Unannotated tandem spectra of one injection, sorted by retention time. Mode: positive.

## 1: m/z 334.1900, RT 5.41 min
317.187;100  316.256;59  299.265;24  289.245;11  270.985;14  171.068;22  169.165;16  167.139;14  149.091;12  141.141;11  123.088;15  115.047;14  113.089;23  111.061;12  109.080;8  101.057;18  99.039;13  97.059;27

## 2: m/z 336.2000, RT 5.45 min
319.208;45  318.254;100  304.123;10  301.231;29  300.189;10  291.115;7  290.250;8  278.237;12  276.319;11  273.150;13  262.303;7  251.251;8  216.194;8  202.254;8  136.177;20  115.052;10  113.130;9  101.111;11

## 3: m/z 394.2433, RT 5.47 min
377.242;100  376.347;20  209.145;19

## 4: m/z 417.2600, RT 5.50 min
408.698;12  400.259;26  399.240;100  381.136;14  371.322;15  359.224;15  357.287;11  343.235;37  329.142;97  311.217;15  287.166;17  269.152;25  267.154;10  255.094;35  213.014;12  210.993;18  197.136;16  123.012;10

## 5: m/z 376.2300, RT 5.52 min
367.935;17  359.183;100  358.158;34  341.115;41  331.309;6  313.202;10  301.258;4  279.163;4  209.089;5  195.167;5  169.097;7  156.938;7  155.107;4  125.120;5  123.051;12  113.055;6  99.092;9  97.085;8

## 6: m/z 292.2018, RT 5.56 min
292.198;100  275.186;23  274.099;48  256.219;7  247.260;2  246.201;3  234.197;3  209.154;25  169.155;3  164.094;2  143.055;3  123.161;2  114.024;2  113.126;3

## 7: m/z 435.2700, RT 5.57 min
418.311;48  417.261;100  407.271;8  403.419;11  400.258;13  399.214;8  391.104;9  377.205;49  375.239;14  372.297;9  361.306;10  347.231;11  324.918;17  322.926;45  321.135;8  303.036;12  211.033;8  123.118;9

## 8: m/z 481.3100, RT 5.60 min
473.422;4  464.125;8  463.205;28  423.322;62  422.283;4  421.246;12  407.354;5  405.251;100  403.900;6  387.279;9  369.390;4  215.178;9  157.093;6

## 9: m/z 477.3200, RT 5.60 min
450.392;30  445.246;25  403.233;37  403.196;26  311.183;25  271.150;44  271.112;46  269.134;32  255.158;34  255.121;95  253.142;30  197.115;28  197.078;59  195.099;50  181.083;44  140.142;24  137.057;48  123.042;100

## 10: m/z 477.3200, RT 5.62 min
468.860;57  460.229;75  459.294;100  450.464;26  419.285;37  417.266;28  403.212;95  401.217;48  385.281;28  383.153;34  367.295;20  365.329;18  345.192;23  329.258;25  313.258;18  271.095;27  255.130;42  213.025;18

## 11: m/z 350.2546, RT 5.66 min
333.189;47  332.250;92  331.295;12  322.186;17  315.277;12  308.298;5  305.194;6  304.329;8  292.320;100  290.225;10  287.204;17  248.149;13  232.247;6  141.131;7  123.102;5  113.130;8  111.133;5  99.083;11

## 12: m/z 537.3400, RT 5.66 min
504.107;18  416.037;86  415.036;25  360.028;21  359.029;10  345.977;13  344.975;9  342.019;8  300.062;100  299.062;93  282.051;53  281.051;52  239.094;9  223.064;11  221.084;12  167.055;21  150.043;11  149.045;61

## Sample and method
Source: Homo sapiens
Instrument: LTQ Orbitrap Velos
Treatment: icMERS-CoV infection
Time: 12 h
Method: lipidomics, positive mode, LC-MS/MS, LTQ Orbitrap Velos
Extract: MPLEx chloroform/methanol, lipid phase
Material: primary human airway epithelial cells
Project: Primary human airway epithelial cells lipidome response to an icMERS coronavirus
